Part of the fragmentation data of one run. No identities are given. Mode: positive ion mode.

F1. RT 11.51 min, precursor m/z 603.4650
# m/z | RA
319.1911 | 5
321.2090 | 65
322.2124 | 16
325.2088 | 3
337.2037 | 6
338.2040 | 2
339.2199 | 100
340.2240 | 21
341.2215 | 4
357.2299 | 18
358.2331 | 4
543.3400 | 3

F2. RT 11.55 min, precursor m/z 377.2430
# m/z | RA
124.9917 | 15
131.0001 | 22
140.9876 | 11
141.0005 | 21
153.0206 | 25
156.9806 | 30
157.0129 | 15
169.0281 | 12
170.9944 | 74
171.0329 | 14
174.9904 | 22
184.9843 | 33
185.0099 | 63
187.0263 | 11
189.0049 | 61
199.0053 | 20
199.0264 | 45
203.0228 | 21
205.0277 | 13
208.0223 | 12
209.0811 | 12
213.0423 | 17
229.0703 | 16
239.0599 | 11
241.0730 | 20
265.0838 | 14
269.1474 | 12
278.0319 | 12
293.1589 | 12
321.2196 | 11
335.1688 | 30
337.1694 | 24
339.1815 | 19
355.1996 | 12
375.2273 | 20
377.2433 | 100

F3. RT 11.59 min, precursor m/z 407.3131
# m/z | RA
197.0954 | 3
205.0790 | 2
222.0227 | 2
223.0951 | 2
243.2290 | 2
251.1177 | 3
252.0638 | 3
271.1799 | 3
286.1644 | 3
305.1059 | 2
305.2206 | 3
305.2728 | 2
319.1890 | 4
321.2090 | 64
322.2151 | 14
323.2128 | 3
328.2466 | 2
334.2475 | 3
335.2150 | 3
337.1971 | 5
338.2959 | 2
339.2198 | 100
339.4030 | 2
340.2219 | 21
340.4150 | 3
341.2233 | 4
343.2107 | 3
357.2303 | 35
358.2344 | 13
360.2452 | 2
371.2177 | 6
371.2231 | 5
375.2820 | 2
389.1682 | 2
389.2448 | 2
407.3096 | 4

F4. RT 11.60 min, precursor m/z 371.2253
# m/z | RA
98.9847 | 9
109.0994 | 9
110.9788 | 9
128.0423 | 10
131.0049 | 9
141.0540 | 11
143.0822 | 11
149.1320 | 11
151.0730 | 9
176.0468 | 10
195.1166 | 10
202.0549 | 8
211.0641 | 11
215.1843 | 10
217.0686 | 10
221.0854 | 9
231.0687 | 9
233.0818 | 8
247.1743 | 9
248.9108 | 9
251.0947 | 19
258.0966 | 10
265.2517 | 11
270.9821 | 12
287.1146 | 9
311.0267 | 10
313.2102 | 9
321.6991 | 9
323.2094 | 12
325.2044 | 15
329.1975 | 12
339.2197 | 27
347.2086 | 9
351.2029 | 13
369.2071 | 12
371.2271 | 100

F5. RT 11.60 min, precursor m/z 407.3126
# m/z | RA
127.0152 | 3
151.0069 | 4
173.0521 | 4
195.0665 | 3
199.0701 | 4
201.9163 | 3
215.1081 | 5
217.0539 | 4
219.2055 | 4
223.0961 | 4
233.0029 | 4
233.0970 | 3
276.9842 | 4
307.1883 | 4
316.8769 | 4
319.1838 | 5
321.0818 | 5
321.2097 | 79
322.2147 | 9
323.2113 | 5
323.2473 | 3
335.1660 | 4
335.2207 | 4
339.2204 | 100
340.2216 | 29
340.2674 | 5
341.2175 | 6
341.2456 | 4
345.2089 | 3
357.2303 | 33
358.2394 | 10
362.2349 | 5
363.2463 | 8
371.2245 | 6
372.2234 | 6
405.2984 | 5

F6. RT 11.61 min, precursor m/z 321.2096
# m/z | RA
109.1028 | 19
111.0798 | 11
111.1188 | 15
121.1014 | 20
123.1203 | 9
132.9758 | 11
135.1147 | 27
139.1097 | 9
149.0664 | 11
149.1355 | 12
161.1323 | 9
163.1524 | 17
165.1742 | 10
167.0132 | 11
167.0338 | 19
167.1316 | 11
168.0436 | 10
171.0405 | 15
181.1630 | 11
191.1749 | 9
193.1226 | 9
221.1398 | 9
237.1190 | 11
241.1105 | 12
247.2418 | 10
249.0804 | 9
257.1766 | 10
258.1606 | 10
261.1591 | 12
263.1634 | 10
265.2473 | 19
269.1408 | 9
283.1573 | 20
302.1616 | 10
303.1568 | 10
321.2067 | 100

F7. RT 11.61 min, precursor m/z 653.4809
# m/z | RA
219.2202 | 2
369.2064 | 4
371.2254 | 100
372.2283 | 29
373.2256 | 6
375.2180 | 3
389.2365 | 22
390.2395 | 8
391.2489 | 3
633.4747 | 2

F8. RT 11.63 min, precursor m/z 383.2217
# m/z | RA
105.0670 | 13
132.9935 | 19
142.9954 | 22
153.0277 | 14
154.9888 | 19
157.0055 | 32
158.9720 | 24
166.9849 | 18
168.0384 | 15
169.0297 | 14
170.9908 | 28
172.9894 | 24
185.0072 | 19
186.9769 | 17
187.0077 | 20
189.0036 | 16
190.9992 | 27
197.0673 | 13
198.9980 | 17
201.0196 | 17
207.0416 | 14
227.0364 | 16
233.1121 | 17
274.3340 | 13
294.2774 | 13
295.1951 | 13
313.2029 | 27
321.2024 | 33
339.1674 | 13
339.2170 | 47
340.2250 | 16
341.1698 | 19
357.2295 | 26
360.2456 | 20
381.3015 | 21
383.2216 | 100

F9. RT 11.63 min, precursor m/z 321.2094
# m/z | RA
93.0735 | 16
105.0018 | 17
107.0863 | 16
109.0995 | 30
110.9761 | 17
111.0789 | 16
129.0622 | 18
135.1151 | 32
149.1299 | 18
155.1410 | 17
163.1472 | 27
167.0414 | 18
177.1641 | 24
181.1586 | 34
185.0798 | 15
185.1637 | 15
187.1186 | 21
193.9370 | 16
197.0841 | 17
197.1204 | 14
219.1494 | 14
221.1426 | 14
223.0914 | 14
227.0984 | 16
245.0978 | 14
245.2412 | 17
247.2480 | 21
251.1353 | 24
255.1188 | 15
257.1095 | 15
259.1174 | 25
265.1396 | 17
269.1831 | 18
298.1480 | 20
319.1975 | 30
321.2103 | 100

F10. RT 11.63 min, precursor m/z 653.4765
# m/z | RA
97.0320 | 3
110.0764 | 3
123.0805 | 2
132.9918 | 2
215.0499 | 2
245.2349 | 2
253.0821 | 2
264.2671 | 2
285.1786 | 2
289.1007 | 2
318.7145 | 3
324.0663 | 2
327.2167 | 2
339.2114 | 3
366.1505 | 2
369.2086 | 12
370.2077 | 8
371.2249 | 100
371.9069 | 2
372.2284 | 28
372.3090 | 2
373.2291 | 6
374.0913 | 3
374.2206 | 3
375.2181 | 3
377.2363 | 2
389.1718 | 3
389.2350 | 18
390.2365 | 4
391.2399 | 3
463.3291 | 2
541.2928 | 2
585.8131 | 2
615.4384 | 2
620.4681 | 2
650.8837 | 2

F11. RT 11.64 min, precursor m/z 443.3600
# m/z | RA
95.0835 | 17
98.0604 | 13
130.0476 | 14
135.0793 | 14
135.1163 | 21
161.0287 | 16
165.0872 | 12
177.1628 | 13
180.1795 | 13
226.9905 | 14
229.1967 | 13
233.1820 | 12
235.1707 | 18
277.0204 | 14
279.2343 | 15
283.2527 | 15
287.2439 | 14
305.2378 | 15
319.1916 | 13
319.2046 | 13
321.2105 | 29
322.2126 | 16
326.2519 | 14
337.2029 | 25
338.2002 | 14
339.2221 | 100
346.2301 | 13
347.1862 | 12
356.2776 | 13
357.2337 | 29
358.2420 | 12
359.2253 | 14
373.1681 | 13
377.2579 | 22
378.2563 | 12
441.3732 | 34

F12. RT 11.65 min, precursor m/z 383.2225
# m/z | RA
98.9906 | 7
140.9996 | 13
146.9937 | 7
150.9849 | 7
151.9965 | 7
156.9987 | 7
159.0149 | 7
168.0230 | 9
168.9958 | 8
169.0268 | 9
172.9930 | 9
174.9872 | 10
176.9860 | 9
186.9812 | 10
187.0061 | 20
199.0008 | 15
200.9965 | 9
201.0800 | 10
208.9734 | 7
213.0903 | 8
214.0589 | 8
215.0368 | 11
215.0617 | 7
217.0142 | 9
243.0675 | 7
267.1474 | 7
295.1928 | 17
323.2080 | 10
332.2116 | 7
339.2195 | 30
357.2413 | 10
359.2524 | 10
360.2536 | 15
381.3012 | 10
381.3399 | 7
383.2217 | 100

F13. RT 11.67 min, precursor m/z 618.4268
# m/z | RA
88.0574 | 9
155.9900 | 10
186.0206 | 9
240.0794 | 10
248.9138 | 10
251.0713 | 20
270.9815 | 14
274.9351 | 15
289.9487 | 16
291.9410 | 18
305.2379 | 13
321.2108 | 76
322.2093 | 13
329.9569 | 15
331.9482 | 10
332.9381 | 11
334.2902 | 12
339.2177 | 100
339.2715 | 19
340.2244 | 21
349.9635 | 10
351.9542 | 25
352.9410 | 14
357.2306 | 28
389.3409 | 9
393.9765 | 14
413.9702 | 13
415.9726 | 9
455.9888 | 22
475.9919 | 10
476.7262 | 9
477.9868 | 26
484.2603 | 10
485.8513 | 9
540.0015 | 89
558.0120 | 14

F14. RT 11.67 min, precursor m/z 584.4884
# m/z | RA
104.1044 | 9
135.1141 | 10
139.1154 | 9
180.0861 | 9
181.1935 | 10
199.1431 | 10
205.1901 | 9
207.0989 | 11
222.9696 | 9
233.1547 | 11
235.1739 | 9
235.2014 | 10
257.1191 | 9
264.1005 | 10
299.1393 | 100
300.1460 | 18
311.7150 | 12
311.7993 | 11
314.1795 | 9
321.2095 | 29
322.2111 | 11
323.2491 | 13
327.2253 | 24
328.2324 | 13
337.2065 | 19
339.2195 | 66
340.2257 | 13
357.2294 | 35
361.2166 | 10
381.2544 | 10
397.3648 | 24
421.2475 | 10
443.2209 | 11
513.2947 | 12
519.2593 | 9
565.4328 | 9

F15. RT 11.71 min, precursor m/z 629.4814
# m/z | RA
104.1052 | 14
121.0986 | 11
135.1188 | 12
136.9204 | 17
154.9304 | 25
172.9447 | 14
177.9503 | 30
190.9608 | 10
195.9586 | 25
305.2337 | 17
319.1911 | 12
321.2065 | 9
323.2343 | 10
327.2299 | 8
339.2233 | 14
341.2431 | 13
342.2536 | 16
345.2123 | 18
346.2136 | 24
347.2257 | 69
348.2284 | 41
363.2218 | 19
365.2343 | 100
366.2424 | 21
371.2245 | 9
383.2540 | 9
427.4065 | 10
443.2799 | 9
505.2631 | 16
507.2575 | 11
523.2715 | 21
524.2856 | 23
541.2924 | 13
542.2807 | 12
571.3751 | 39
572.3787 | 12

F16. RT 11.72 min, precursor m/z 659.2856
# m/z | RA
152.1488 | 7
156.0423 | 6
186.0750 | 7
211.2323 | 7
241.8189 | 7
252.1809 | 7
256.0705 | 10
269.0975 | 8
319.1699 | 6
320.2054 | 8
321.2033 | 7
335.1480 | 11
336.1761 | 15
337.1747 | 14
339.1834 | 8
339.2205 | 9
342.2094 | 8
347.2182 | 11
348.2262 | 9
351.2031 | 9
351.2327 | 7
353.2362 | 14
357.2152 | 7
365.2353 | 11
371.6668 | 7
375.2119 | 12
377.2439 | 31
378.2219 | 7
380.2567 | 8
401.1233 | 8
420.2641 | 7
470.3042 | 7
537.7386 | 7
625.4411 | 6
657.4178 | 7
659.2844 | 100

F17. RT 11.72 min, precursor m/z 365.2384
# m/z | RA
110.9756 | 15
119.9631 | 8
121.1015 | 10
132.9909 | 8
133.0264 | 8
140.9832 | 10
147.1193 | 8
151.0012 | 8
156.9995 | 9
170.9899 | 9
171.0360 | 8
175.0130 | 10
181.0330 | 10
182.1298 | 9
185.0094 | 11
191.0130 | 12
193.0274 | 9
193.9592 | 8
198.1195 | 8
199.0270 | 14
204.0402 | 9
207.1363 | 8
211.0238 | 8
225.0220 | 13
243.0615 | 9
251.1308 | 8
287.1485 | 8
287.1856 | 8
321.2103 | 89
322.2129 | 31
327.2289 | 11
337.2036 | 14
339.2207 | 100
340.2269 | 48
345.2314 | 8
357.2324 | 18

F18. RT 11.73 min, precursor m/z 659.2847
# m/z | RA
96.1071 | 5
221.0777 | 4
226.0801 | 4
238.1499 | 4
252.0836 | 5
268.1329 | 4
274.1101 | 5
283.1012 | 4
321.2114 | 10
325.0885 | 4
327.2213 | 6
336.1754 | 4
337.0123 | 4
337.1630 | 6
340.2168 | 4
344.2446 | 5
347.2237 | 15
348.2295 | 10
349.2365 | 5
349.2662 | 4
350.2539 | 6
351.2322 | 8
352.2321 | 4
353.2422 | 18
354.2458 | 4
355.2174 | 5
362.3672 | 4
365.2418 | 6
366.2388 | 6
367.2432 | 4
377.2350 | 13
391.1742 | 4
464.6927 | 4
601.7003 | 5
657.4354 | 9
659.2823 | 100

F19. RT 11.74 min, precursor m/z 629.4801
# m/z | RA
109.1015 | 13
119.0906 | 9
136.9208 | 56
146.9852 | 15
154.9305 | 18
177.9463 | 25
190.9486 | 17
195.9571 | 23
213.9691 | 11
305.1373 | 10
319.1997 | 9
321.2090 | 23
328.2323 | 12
337.2042 | 10
339.2184 | 21
341.2561 | 9
345.2156 | 39
347.2239 | 94
348.2292 | 45
363.2230 | 33
365.2330 | 100
365.2944 | 9
366.2408 | 14
367.2207 | 11
371.2239 | 9
383.2455 | 13
434.2834 | 9
505.2720 | 18
506.2656 | 13
523.2701 | 44
524.2697 | 9
541.2839 | 21
542.2958 | 12
571.3715 | 20
572.3829 | 9
610.4886 | 11

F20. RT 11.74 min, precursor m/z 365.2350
# m/z | RA
116.1551 | 7
121.0993 | 7
131.0044 | 13
131.0847 | 9
137.0056 | 9
140.9914 | 7
152.9987 | 13
153.9953 | 7
155.0011 | 8
162.9693 | 9
167.0098 | 7
170.9955 | 7
177.0112 | 10
181.0545 | 8
182.9996 | 8
184.9874 | 10
185.0055 | 16
187.0074 | 11
194.1587 | 7
194.9638 | 7
198.9494 | 7
199.0255 | 17
205.0182 | 7
208.0508 | 7
229.1939 | 7
239.0543 | 8
243.1235 | 7
253.0664 | 9
277.0903 | 7
319.1903 | 11
321.2113 | 56
322.2121 | 39
339.2185 | 100
340.2209 | 35
347.2285 | 11
357.2349 | 15

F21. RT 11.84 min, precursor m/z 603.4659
# m/z | RA
115.9643 | 10
135.1165 | 19
135.9645 | 11
154.9304 | 11
173.9958 | 11
184.0739 | 18
240.0326 | 12
276.1734 | 10
305.1721 | 11
319.1929 | 18
321.2107 | 74
322.2102 | 25
323.7143 | 10
324.2080 | 15
329.6906 | 11
337.2017 | 22
338.2089 | 14
339.2193 | 100
340.1544 | 10
340.2208 | 27
341.2986 | 23
341.7171 | 11
342.2756 | 12
342.3088 | 15
345.8824 | 13
347.2235 | 25
357.2362 | 24
357.3313 | 14
362.2615 | 11
363.2205 | 12
383.7145 | 12
438.7534 | 12
517.3246 | 14
523.2691 | 22
534.1355 | 10
541.2848 | 14

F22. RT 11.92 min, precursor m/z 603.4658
# m/z | RA
115.9579 | 8
119.0885 | 8
135.1142 | 13
136.9227 | 20
162.1319 | 8
184.1039 | 10
198.1027 | 9
199.1826 | 9
217.0835 | 8
240.0942 | 8
245.1044 | 8
253.0477 | 8
271.1069 | 8
292.9138 | 8
309.1380 | 8
319.1843 | 15
321.2086 | 55
322.2188 | 15
334.1906 | 10
337.2083 | 13
338.2096 | 10
339.2190 | 100
340.2237 | 21
341.3049 | 12
344.1895 | 8
346.2343 | 8
355.2077 | 8
357.2262 | 14
358.2394 | 10
365.2431 | 14
417.6652 | 10
468.7087 | 10
487.3069 | 8
533.2898 | 8
541.2741 | 9
600.7637 | 8

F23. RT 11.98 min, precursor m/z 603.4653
# m/z | RA
132.9345 | 10
136.9186 | 8
139.1083 | 10
183.1113 | 9
191.1752 | 8
203.1739 | 9
215.9352 | 9
239.2352 | 9
269.2321 | 8
308.0574 | 9
318.2103 | 8
319.1956 | 24
320.1960 | 8
321.2070 | 87
322.2117 | 12
322.7064 | 8
323.2465 | 9
325.2094 | 12
333.2231 | 9
337.2023 | 16
339.2193 | 100
340.2209 | 29
357.2320 | 36
358.2356 | 9
386.8786 | 8
389.2222 | 8
394.6527 | 10
406.1693 | 8
412.8427 | 8
455.3487 | 10
482.8773 | 12
507.2033 | 8
523.2875 | 10
539.2206 | 10
548.9833 | 8
601.4559 | 8

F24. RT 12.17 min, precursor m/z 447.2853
# m/z | RA
127.0174 | 8
133.0355 | 8
151.1463 | 8
161.1020 | 7
163.9661 | 6
188.0447 | 15
189.0544 | 7
196.0406 | 8
199.0336 | 7
199.1824 | 9
200.8939 | 7
201.1281 | 7
202.9810 | 7
206.2464 | 6
209.0797 | 7
210.9633 | 7
216.1196 | 10
229.0432 | 7
253.0854 | 6
254.0710 | 8
311.1574 | 6
312.1576 | 7
323.0033 | 8
323.2252 | 33
324.2294 | 7
335.2025 | 8
339.2103 | 8
341.2353 | 34
342.2426 | 16
350.1855 | 6
359.2493 | 19
362.2269 | 6
379.2481 | 7
386.0219 | 6
428.3827 | 10
447.2855 | 100

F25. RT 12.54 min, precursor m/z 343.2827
# m/z | RA
105.0732 | 11
107.0800 | 9
119.0928 | 10
121.0205 | 10
124.9998 | 25
131.0916 | 10
140.9194 | 8
142.0724 | 9
145.1034 | 7
149.0958 | 9
149.1325 | 9
152.0704 | 9
166.0631 | 20
169.1084 | 11
173.1307 | 9
183.1088 | 8
184.0728 | 100
184.8825 | 9
185.0717 | 18
196.0297 | 8
211.1457 | 8
219.1999 | 9
229.1549 | 10
231.2172 | 8
255.1574 | 8
263.0798 | 10
264.2664 | 45
264.3079 | 11
265.2752 | 20
271.2479 | 9
304.2204 | 8
311.2271 | 11
313.2880 | 8
323.2201 | 8
327.2201 | 9
341.2346 | 9

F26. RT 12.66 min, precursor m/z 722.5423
# m/z | RA
104.1044 | 7
121.0992 | 7
124.0872 | 6
135.1118 | 7
146.9796 | 20
164.9952 | 7
184.0751 | 50
199.1431 | 6
205.0192 | 6
241.8404 | 8
256.2614 | 8
264.2673 | 9
280.2616 | 10
292.1715 | 6
294.2196 | 7
301.2939 | 7
364.7962 | 6
371.2677 | 6
465.2462 | 6
490.2041 | 7
494.4522 | 7
520.4950 | 13
538.5264 | 11
539.5117 | 6
541.5160 | 7
542.4898 | 100
543.4902 | 40
544.5086 | 6
555.3482 | 7
648.6270 | 7
664.4602 | 7
664.5269 | 6
666.4855 | 74
667.4791 | 18
680.9728 | 6
722.5469 | 6

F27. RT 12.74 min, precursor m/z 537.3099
# m/z | RA
121.0622 | 10
133.1000 | 7
142.9443 | 9
159.1178 | 6
167.0315 | 9
184.0735 | 7
198.0748 | 8
216.1433 | 8
233.0883 | 7
258.0426 | 6
262.1671 | 9
265.2698 | 8
275.1262 | 10
280.2634 | 9
282.2869 | 6
294.1585 | 7
303.1835 | 9
308.1417 | 9
314.6599 | 8
316.0135 | 7
320.1910 | 7
323.8198 | 9
331.0113 | 9
335.1884 | 7
343.2561 | 6
365.0324 | 9
369.2806 | 7
371.7745 | 8
390.1626 | 10
425.9752 | 6
431.2037 | 6
446.2308 | 7
479.2942 | 7
502.4938 | 8
535.2958 | 7
537.3087 | 100

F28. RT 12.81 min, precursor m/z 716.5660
# m/z | RA
95.0856 | 5
122.0979 | 5
125.0915 | 5
136.1225 | 5
184.0723 | 68
185.0751 | 9
239.8732 | 6
252.2647 | 26
253.2748 | 5
259.0923 | 5
264.2678 | 100
265.2701 | 19
266.2838 | 9
272.2552 | 9
273.2576 | 5
277.2695 | 6
282.2803 | 41
283.2791 | 6
337.1588 | 6
339.2971 | 5
379.9465 | 6
414.2922 | 7
429.7873 | 5
507.5016 | 9
513.3902 | 6
518.4885 | 35
519.4986 | 7
520.4968 | 11
536.4933 | 31
538.5283 | 6
542.4915 | 6
573.5190 | 9
663.4661 | 5
679.3853 | 5
698.6249 | 7
699.5576 | 13

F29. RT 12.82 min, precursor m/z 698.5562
# m/z | RA
96.0409 | 9
124.9980 | 8
135.0035 | 10
153.0832 | 7
161.0062 | 8
184.0726 | 100
196.0381 | 11
200.9534 | 9
229.1579 | 9
244.9051 | 9
252.2664 | 9
263.2413 | 8
264.2677 | 15
265.2698 | 7
272.2650 | 9
279.0054 | 8
322.2673 | 7
327.1626 | 11
353.1717 | 11
378.1331 | 11
381.2546 | 9
391.7839 | 10
393.2467 | 7
484.2741 | 9
491.7967 | 8
507.7690 | 9
518.4894 | 8
614.2928 | 9
627.4190 | 12
643.1699 | 9
646.4446 | 8
657.2574 | 12
660.9720 | 9
672.1682 | 9
695.5195 | 9
696.5310 | 8

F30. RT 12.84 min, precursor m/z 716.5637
# m/z | RA
98.9848 | 9
125.0034 | 10
135.1166 | 9
145.0483 | 10
184.0726 | 100
184.1337 | 10
252.2642 | 11
264.2672 | 76
265.2719 | 16
266.2803 | 9
272.2626 | 14
282.2795 | 34
283.2864 | 17
284.2915 | 27
300.3075 | 9
330.8049 | 10
337.1609 | 10
339.2842 | 12
379.9000 | 9
432.0058 | 10
444.3578 | 12
456.3352 | 9
457.2072 | 9
506.5052 | 18
507.4843 | 10
518.4935 | 16
519.4849 | 15
520.5085 | 11
536.5064 | 34
538.5159 | 14
540.4885 | 10
556.5148 | 14
573.4871 | 26
625.1679 | 9
667.4861 | 10
697.4332 | 10

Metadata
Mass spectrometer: maXis
Preparation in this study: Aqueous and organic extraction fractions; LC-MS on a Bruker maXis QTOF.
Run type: pooled QC
Study: Mouse dataset
